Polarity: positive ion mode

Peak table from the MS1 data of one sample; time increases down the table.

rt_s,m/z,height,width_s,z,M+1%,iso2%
669,110.023,3.0e1,7,-,-,-
669,101.075,1.7e1,23,-,-,-
669,139.991,2.6e1,7,-,-,-
670,535.175,1.7e1,8,-,-,-
670,141.959,2.9e1,4,-,-,-
670,506.224,2.4e1,7,-,-,-
671,337.258,6.8e1,5,-,-,-
671,603.202,1.6e1,5,-,-,-
671,431.166,1.4e1,4,-,-,-
672,498.271,2.7e1,3,-,-,-
673,701.309,5.6e1,9,1,45,-
673,696.365,3.3e1,6,-,-,-
673,702.325,1.9e1,9,-,-,-
674,546.320,3.7e1,5,1,43,-
674,128.955,2.9e1,7,-,-,-
674,158.005,2.4e1,4,-,-,-
675,601.223,4.8e1,6,-,-,-
675,581.246,3.3e1,5,-,-,-
675,500.240,2.4e1,5,-,-,-
675,636.151,2.2e1,8,-,-,-
675,1009.407,1.8e1,4,-,-,-
675,632.148,3.9e1,4,-,-,-
675,469.195,3.9e1,8,-,-,-
675,130.962,1.9e1,4,-,-,-
676,527.202,7.9e1,11,-,-,-
676,186.954,2.2e1,4,-,-,-
676,533.311,1.8e1,11,-,-,-
676,111.526,1.5e1,2,-,-,-
676,633.161,5.7e1,5,-,-,-
676,488.221,3.2e1,5,-,-,-
676,110.021,2.6e1,23,-,-,-
676,113.018,1.4e1,6,-,-,-
677,480.262,4.9e1,6,-,-,-
677,157.999,2.4e1,3,-,-,-
678,469.203,4.5e1,12,-,-,-
678,524.263,2.6e1,8,-,-,-
678,293.199,1.8e1,6,-,-,-
678,568.193,2.2e1,3,-,-,-
679,240.090,2.0e1,6,-,-,-
679,261.212,5.4e1,7,-,-,-
